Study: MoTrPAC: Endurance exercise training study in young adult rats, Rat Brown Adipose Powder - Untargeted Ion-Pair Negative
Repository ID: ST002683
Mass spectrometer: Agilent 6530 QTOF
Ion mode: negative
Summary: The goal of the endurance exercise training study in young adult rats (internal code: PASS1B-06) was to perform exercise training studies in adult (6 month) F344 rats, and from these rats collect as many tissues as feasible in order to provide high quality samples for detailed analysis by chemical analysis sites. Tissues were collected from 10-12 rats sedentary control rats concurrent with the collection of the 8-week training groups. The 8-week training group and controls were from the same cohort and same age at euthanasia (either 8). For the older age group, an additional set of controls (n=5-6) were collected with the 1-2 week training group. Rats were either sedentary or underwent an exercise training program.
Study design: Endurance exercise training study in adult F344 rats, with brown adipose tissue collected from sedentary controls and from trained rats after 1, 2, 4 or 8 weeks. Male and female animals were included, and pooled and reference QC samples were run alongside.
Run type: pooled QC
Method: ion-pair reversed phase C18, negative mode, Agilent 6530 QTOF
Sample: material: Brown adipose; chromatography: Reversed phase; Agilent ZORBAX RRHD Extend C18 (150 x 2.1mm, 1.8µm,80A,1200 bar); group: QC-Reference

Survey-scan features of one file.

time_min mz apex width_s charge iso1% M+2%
0.13 980.017 3.4e5 3 1 22 5
0.13 982.991 1.0e5 3 1 20 -
0.13 955.971 2.6e4 3 1 22 39
0.13 966.001 8.4e3 3 - - -
0.33 310.203 1.4e4 7 1 23 -
0.96 116.929 1.2e4 23 - - -
1.01 545.001 2.2e4 7 1 21 -
1.01 571.011 8.8e3 4 - - -
1.01 726.975 8.3e3 4 - - -
1.01 808.977 8.3e3 4 - - -
1.01 562.973 8.0e3 4 - - -
1.03 447.024 3.5e4 7 - - -
1.03 627.001 2.6e4 8 1 23 20
1.03 709.002 2.2e4 6 1 25 30
1.03 772.981 1.9e4 4 - - -
1.03 854.983 1.6e4 4 - - -
1.03 806.977 1.3e4 6 - - -
1.03 724.977 1.1e4 9 - - -
1.03 1182.988 1.1e4 4 - - -
1.03 1052.980 9.5e3 9 - - -
1.04 551.020 3.5e5 8 - - -
1.04 469.019 3.2e5 8 1 14 -
1.04 223.015 9.7e4 8 1 7 -
1.04 1059.001 8.7e4 10 - - -
1.04 716.026 5.6e4 8 - - -
1.04 568.994 3.4e4 11 1 17 -
1.04 814.998 3.1e4 10 - - -
1.04 896.999 2.8e4 10 1 23 -
1.04 979.000 2.1e4 10 - - -
1.04 635.025 1.6e4 9 - - -
1.04 389.022 1.1e4 8 - - -
1.04 1066.988 1.0e4 7 - - -
1.04 1126.024 9.4e3 5 - - -
1.06 387.018 3.7e5 8 - - -
1.06 141.015 3.6e5 9 1 5 1
1.06 305.017 2.8e5 8 1 9 2
1.06 320.990 6.2e4 8 1 11 8
1.06 59.014 5.7e4 11 - - -
1.08 746.969 2.2e5 8 1 19 20
1.08 828.971 1.9e5 8 1 22 20
1.08 910.972 1.7e5 8 1 25 20
1.08 402.991 1.7e5 8 1 11 10
1.08 582.967 1.7e5 8 1 15 16
1.08 992.973 1.5e5 8 1 27 20
1.08 762.943 9.2e4 7 1 19 24
1.08 926.945 9.2e4 10 1 26 31
1.08 844.944 9.0e4 7 1 25 32
1.08 1008.946 9.0e4 10 1 29 29
1.08 500.966 7.8e4 8 1 14 17
1.08 1090.948 7.3e4 7 1 36 -
1.08 680.942 7.1e4 7 1 18 24
1.08 1172.948 5.9e4 7 1 36 -
1.08 598.940 4.0e4 7 1 19 26
1.08 418.965 3.9e4 8 1 16 19
1.08 1024.920 3.9e4 7 - - -
1.08 942.919 3.4e4 7 1 26 38
1.08 1106.922 3.3e4 7 - - -
1.08 860.917 3.0e4 7 1 20 34
1.08 1188.923 3.0e4 7 - - -
1.08 696.915 1.5e4 7 - - -
1.08 516.939 1.5e4 7 - - -
1.08 1108.920 1.4e4 6 - - -
1.08 1115.975 1.4e4 8 2 71 -
1.08 1164.964 1.3e4 9 - - -
1.08 984.986 1.0e4 7 1 63 -
1.08 951.973 9.0e3 7 - - -
1.08 238.989 8.8e3 9 - - -
1.08 1083.463 8.5e3 7 2 86 -
1.08 780.916 8.2e3 7 - - -
1.09 566.994 3.4e5 8 1 15 -
1.09 648.995 3.4e5 8 1 17 12
1.09 730.996 3.2e5 8 1 20 12
1.09 484.993 2.2e5 8 1 14 10
1.09 664.968 2.1e5 8 1 18 18
1.09 1074.974 1.0e5 8 1 35 22
1.09 1156.975 7.8e4 8 1 33 26
1.09 978.002 3.7e4 10 - - -
1.09 778.917 2.5e4 7 - - -
1.09 1026.918 1.5e4 7 1 28 -
1.09 1123.961 1.4e4 7 - - -
1.09 1107.984 1.4e4 9 - - -
1.09 1082.963 1.4e4 10 1 52 -
1.09 1197.977 1.2e4 8 - - -
1.09 1148.987 1.1e4 8 1 59 -
1.09 1000.962 1.1e4 9 - - -
1.09 943.983 9.8e3 7 1 54 -
1.09 1131.950 9.2e3 9 1 107 -
1.09 1165.465 8.8e3 7 - - -
1.09 1075.477 8.8e3 7 - - -
1.09 1042.953 8.5e3 7 - - -
1.09 1018.000 8.5e3 8 - - -
1.09 614.914 8.4e3 7 - - -
1.09 1067.491 8.4e3 7 2 81 -
1.09 1190.973 8.3e3 9 - - -
1.13 797.036 1.3e5 4 - - -
1.13 471.031 1.0e4 4 - - -
1.14 1143.000 1.4e4 9 - - -
1.14 881.022 1.2e4 8 - - -
1.14 1045.017 8.4e3 9 - - -
1.16 593.018 3.8e4 4 - - -
1.16 690.994 3.8e4 5 - - -
1.16 511.016 3.6e4 4 - - -
1.16 772.996 3.6e4 5 - - -
1.16 854.998 3.4e4 5 - - -
1.16 839.023 2.7e4 5 - - -
1.16 921.025 2.0e4 5 - - -
1.16 788.970 2.0e4 5 - - -
1.16 870.973 1.9e4 5 - - -
1.16 706.968 1.8e4 5 - - -
1.16 619.016 1.0e4 5 - - -
1.18 526.990 2.5e4 4 - - -
1.18 347.011 2.2e4 5 - - -
1.18 429.014 1.7e4 5 - - -
1.19 234.977 1.1e4 3 - - -
1.19 116.929 8.4e3 4 - - -
1.21 359.120 1.0e4 3 - - -
1.23 179.056 5.4e4 4 1 8 -
1.23 104.036 2.8e4 4 - - -
1.23 242.080 2.5e4 6 1 7 -
1.23 131.046 1.7e4 4 1 8 -
1.23 239.078 1.7e4 4 - - -
1.23 331.128 1.2e4 3 - - -
1.24 145.062 1.0e5 7 1 6 1
1.24 316.117 4.2e4 6 - - -
1.24 402.165 3.5e4 5 1 17 -
1.24 638.212 2.5e4 4 - - -
1.24 214.049 1.4e4 7 - - -
1.24 361.138 1.0e4 4 - - -
1.24 528.107 8.2e3 5 - - -
1.26 381.110 1.6e5 5 1 15 6
1.26 631.139 6.6e4 5 1 20 19
1.26 756.153 4.7e4 5 - - -
1.26 506.125 3.8e4 5 1 20 -
1.26 763.227 2.2e4 4 1 28 14
1.26 888.240 1.6e4 4 - - -
1.26 1013.255 1.4e4 4 - - -
1.26 758.152 1.2e4 5 - - -
1.26 883.165 1.1e4 4 - - -
1.26 1138.270 1.1e4 4 - - -
1.28 124.008 4.0e5 7 1 3 4
1.28 499.051 8.3e4 4 1 12 18
1.28 249.022 7.5e4 5 1 9 9
1.28 624.066 4.3e4 4 1 17 23
1.28 749.080 4.2e4 4 1 17 33
1.28 881.168 3.3e4 5 - - -
1.28 874.095 3.2e4 4 1 24 40
1.28 79.958 2.6e4 6 - - -
1.28 1006.182 2.5e4 4 1 36 35
1.28 111.947 2.2e4 6 - - -
1.28 1131.197 1.9e4 4 1 42 47
1.28 999.110 1.8e4 4 - - -
1.28 1124.124 1.2e4 4 - - -
1.28 271.005 9.4e3 8 1 9 12
1.28 374.035 9.0e3 6 1 11 -
1.28 1001.108 8.0e3 4 - - -
1.29 278.982 2.3e4 5 1 14 -
1.29 630.122 2.2e4 4 - - -
1.29 325.126 1.6e4 8 - - -
1.29 755.136 1.3e4 4 - - -
1.29 880.151 1.2e4 4 - - -
1.29 637.194 1.1e4 5 - - -
1.29 762.208 9.0e3 4 - - -
1.29 887.223 8.4e3 4 - - -
1.29 89.025 8.0e3 8 - - -
1.31 505.107 1.7e4 4 - - -
1.31 118.052 1.4e4 7 - - -
1.31 636.176 8.2e3 4 - - -
1.33 367.107 6.6e4 4 1 13 -
1.33 88.042 2.8e4 5 - - -
1.33 130.064 1.8e4 5 - - -
1.33 366.110 1.7e4 4 - - -
1.33 310.127 1.5e4 4 - - -
1.33 387.166 1.1e4 4 - - -
1.36 114.058 1.5e4 4 - - -
1.38 341.110 1.1e4 4 1 18 -
1.39 173.094 1.8e4 4 - - -
1.41 140.013 3.3e4 6 - - -
1.41 242.081 2.5e4 6 - - -
1.41 323.079 1.3e4 5 - - -
1.41 168.044 1.2e4 14 - - -
1.43 116.073 4.0e4 7 1 10 -
1.43 78.961 1.3e4 6 - - -
1.43 121.089 1.1e4 6 - - -
1.43 299.139 1.1e4 6 1 19 -
1.43 173.011 8.1e3 10 - - -
1.44 279.075 1.2e4 9 1 30 -
1.44 198.076 1.1e4 12 1 13 -
1.44 255.134 1.0e4 7 1 15 -
1.44 296.136 9.5e3 11 1 21 -
1.48 274.062 9.4e3 11 1 16 -
1.64 303.013 9.8e3 9 1 25 -
1.64 319.983 9.1e3 13 1 15 -
1.71 111.020 1.3e4 8 - - -
1.79 148.044 1.5e4 8 1 15 -
1.81 306.033 1.6e4 9 1 12 -
1.81 388.036 1.4e4 9 1 15 -
1.81 230.047 1.4e4 9 1 9 -
1.81 226.083 1.3e4 11 1 15 -
1.83 470.039 9.0e3 10 - - -
1.93 480.985 1.3e4 21 - - -
1.94 538.999 1.0e4 19 1 19 -
1.96 980.017 1.8e5 4 1 22 4
1.96 1037.931 5.7e4 4 1 36 10
1.96 982.992 2.4e4 4 1 21 -
1.96 1051.945 9.2e3 4 - - -
1.98 146.966 8.1e3 30 - - -
1.99 381.010 2.2e4 19 - - -
2.01 234.976 2.2e4 38 1 12 39
2.01 374.994 1.4e4 20 1 15 -
2.03 217.003 4.4e4 28 - - -
2.03 299.007 2.3e4 21 1 11 -
2.03 463.013 1.5e4 19 - - -
2.03 556.971 1.3e4 18 1 28 -
2.03 398.982 1.2e4 29 1 23 -
2.03 456.996 1.0e4 19 1 30 -
2.03 316.979 9.6e3 30 - - -
2.04 141.017 2.2e4 31 - - -
2.04 392.965 8.4e3 30 1 18 -
2.06 474.969 1.3e4 20 1 17 -
2.14 338.056 1.0e4 10 - - -
2.16 262.070 8.2e3 11 - - -
2.21 180.067 3.2e4 9 1 13 -
2.21 333.143 1.4e4 7 1 20 -
2.21 283.164 1.0e4 7 1 15 -
2.28 151.026 4.6e4 13 1 6 -
2.34 370.080 1.5e4 23 1 15 -
2.38 512.227 1.4e4 8 1 27 -
2.38 377.123 1.0e4 8 1 23 42
2.38 459.126 8.8e3 9 1 27 46
2.38 388.052 8.0e3 22 - - -
2.39 374.157 7.7e4 8 1 20 4
2.39 283.164 4.2e4 7 1 14 -
2.39 130.088 3.1e4 8 1 9 -
2.39 436.243 2.4e4 6 1 18 -
2.39 359.150 2.3e4 9 1 16 -
2.39 289.184 2.1e4 7 - - -
2.39 430.224 1.7e4 7 1 24 -
2.39 441.153 1.4e4 10 1 26 -
2.39 589.320 1.3e4 6 1 23 -
2.39 442.262 1.0e4 6 1 15 -
2.39 306.054 1.0e4 12 - - -
2.39 530.198 9.6e3 7 1 20 41
2.39 215.065 8.4e3 7 - - -
2.41 380.177 2.2e4 8 1 11 -
2.41 212.091 2.1e4 11 1 10 -
2.41 130.944 1.9e4 16 - - -
2.41 365.169 1.8e4 8 1 16 -
2.41 518.246 1.4e4 8 1 21 -
2.41 448.195 8.8e3 6 - - -
2.43 116.929 1.6e5 16 - - -
2.43 243.062 1.1e5 13 1 12 -
2.43 288.077 2.4e4 13 1 15 -
2.43 396.139 2.3e4 10 1 20 -
2.43 447.172 1.1e4 10 - - -
2.43 294.095 9.7e3 24 - - -
2.43 523.156 8.8e3 11 - - -
2.44 487.132 1.8e4 11 1 26 -
2.44 117.929 1.7e4 15 - - -
2.44 132.924 1.1e4 15 - - -
2.46 99.926 1.3e4 17 - - -
2.46 114.934 8.9e3 15 - - -
2.48 359.004 2.3e4 15 1 16 80
2.48 325.065 1.7e4 16 1 19 -
2.48 452.083 8.9e3 26 - - -
2.58 463.012 1.1e4 16 - - -
2.59 474.968 9.8e3 16 1 22 -
2.59 398.982 9.3e3 24 - - -
2.61 299.006 1.4e4 23 1 14 -
2.61 381.009 1.3e4 19 1 15 -
2.61 556.971 9.4e3 17 1 26 52
2.62 374.993 9.4e3 21 - - -
2.64 480.985 9.4e3 19 1 20 -
3.01 129.061 8.1e3 10 - - -
3.24 216.854 1.0e4 103 - - -
3.39 158.939 1.4e4 39 - - -
3.62 349.077 8.2e3 8 1 19 -
3.64 267.074 2.3e4 10 1 15 -
3.66 980.018 5.2e5 4 1 24 5
3.66 1037.932 1.4e5 4 1 33 9
3.66 1051.947 3.2e4 4 1 37 -
3.66 1079.942 2.7e4 4 - - -
3.66 982.996 1.8e4 4 - - -
3.66 966.001 8.9e3 3 - - -
3.72 146.046 4.0e4 9 1 8 2
3.74 315.081 3.1e4 7 1 14 4
3.76 331.046 1.3e4 7 1 19 -
3.76 245.971 1.2e4 7 1 16 -
3.76 349.019 9.4e3 7 1 23 39
3.82 116.929 3.4e4 16 - - -
3.84 267.074 2.1e4 9 1 16 -
3.92 141.017 9.9e3 30 - - -
3.94 234.976 1.4e4 113 - - -
3.97 217.003 2.0e4 29 1 13 -
4.06 299.006 8.9e3 29 - - -
4.37 266.947 9.4e3 7 - - -
4.39 167.021 2.4e4 8 - - -
4.40 197.032 9.2e3 9 - - -
4.42 183.016 1.5e4 10 1 10 -
4.44 165.006 1.1e4 10 - - -
4.69 322.061 9.6e3 9 1 23 -
4.70 164.072 1.3e4 6 - - -
4.95 547.121 1.5e4 10 1 22 -
4.97 487.101 1.4e4 9 1 20 -
5.17 425.081 3.1e4 7 - - -
5.17 426.084 1.5e4 8 - - -
5.29 980.018 4.5e5 4 1 21 4
5.29 1037.931 7.9e4 4 1 33 -
5.29 1051.946 4.4e4 4 1 33 -
5.29 1079.941 2.4e4 4 1 28 -
5.29 955.971 1.5e4 4 - - -
5.29 982.997 1.2e4 4 - - -
5.29 966.001 1.1e4 4 - - -
5.30 217.003 2.0e4 77 - - -
5.30 445.053 1.5e4 8 1 13 -
5.39 333.059 1.8e4 6 1 12 -
5.47 249.978 8.9e3 129 - - -
5.49 648.199 2.0e4 5 1 21 -
5.54 291.989 1.5e4 95 1 14 -
5.57 273.039 2.1e4 5 - - -
5.60 158.939 2.5e4 78 - - -
5.67 648.200 8.6e4 6 1 27 8
5.67 324.094 2.0e4 6 1 15 -
5.70 173.010 1.2e4 7 1 14 -
5.70 511.028 8.8e3 5 1 25 -
5.72 134.047 4.7e4 6 - - -
5.72 326.111 2.8e4 6 1 15 -
5.72 266.090 1.9e4 6 1 14 -
5.72 439.044 1.7e4 6 1 20 -
5.72 440.106 1.7e4 5 1 23 -
5.72 382.031 1.3e4 6 1 17 36
5.72 141.017 8.6e3 90 - - -
5.88 310.204 2.6e4 4 1 18 -
5.88 59.015 2.3e4 6 - - -
5.88 130.945 1.6e4 7 - - -
5.88 102.977 8.0e3 13 - - -
5.92 245.044 1.1e4 6 - - -
5.97 298.024 1.6e4 5 1 11 -
5.98 96.970 4.6e4 4 - - -
5.98 194.947 3.5e4 4 - - -
5.98 292.924 1.9e4 4 - - -
5.98 78.960 1.4e4 4 - - -
5.98 176.936 1.4e4 4 - - -
5.98 314.906 1.2e4 5 - - -
5.98 526.824 1.0e4 4 - - -
5.98 191.020 9.9e3 5 - - -
5.98 346.297 9.3e3 4 1 27 -
5.98 744.759 8.4e3 5 - - -
5.98 412.882 8.2e3 5 - - -
6.05 134.895 1.3e5 17 - - -
6.05 136.892 4.5e4 17 - - -
6.05 135.895 1.6e4 17 - - -
6.05 399.948 1.1e4 15 1 33 73
6.13 72.944 8.6e3 18 - - -
6.17 955.972 1.2e4 23 - - -
6.23 70.947 1.2e4 20 - - -
6.42 307.035 2.1e4 9 1 11 -
6.42 313.052 1.4e4 7 1 12 -
6.43 201.038 3.0e4 9 1 6 -
6.43 89.025 2.6e4 10 - - -
6.43 419.049 1.6e4 9 1 13 4
6.43 128.036 1.4e4 6 - - -
6.45 277.024 1.3e4 7 1 12 -
6.45 389.039 9.4e3 5 - - -
6.47 247.014 1.2e4 9 - - -
6.47 359.028 9.2e3 6 1 13 -
6.47 171.028 8.2e3 11 - - -
6.50 329.017 9.8e3 8 1 13 -
6.57 217.003 3.4e4 22 1 7 -
6.57 299.006 1.7e4 21 - - -
6.57 234.976 1.5e4 24 - - -
6.57 381.010 1.2e4 20 - - -
6.58 289.033 8.3e3 6 - - -
6.60 265.043 1.6e4 7 - - -
6.62 96.970 1.1e4 9 - - -
6.62 525.080 8.2e3 7 - - -
6.63 203.083 6.5e4 6 1 15 24
6.63 285.086 2.1e4 7 1 18 30
6.63 361.072 1.9e4 7 1 18 28
6.63 443.075 1.4e4 7 1 23 31
6.63 429.155 1.2e4 6 1 30 70
6.63 92.929 1.1e4 8 - - -
6.63 261.040 1.0e4 6 - - -
6.65 116.929 3.1e4 22 - - -
6.67 130.945 2.0e4 20 - - -
6.68 422.998 1.1e4 21 - - -
6.70 141.017 1.8e4 20 - - -
6.70 340.995 9.6e3 19 - - -
6.75 350.978 2.1e4 6 1 10 -
6.75 432.981 1.1e4 7 1 13 -
6.77 171.007 4.9e4 6 1 4 6
6.77 365.004 2.9e4 6 1 11 6
6.77 300.048 2.9e4 8 - - -
6.77 253.010 1.4e4 6 - - -
6.77 274.992 1.2e4 6 - - -
6.77 386.986 9.2e3 6 - - -
6.77 268.976 9.0e3 5 - - -
6.77 356.995 8.9e3 7 - - -
6.77 472.063 8.7e3 5 - - -
6.77 537.016 8.6e3 6 - - -
6.77 270.933 8.1e3 6 - - -
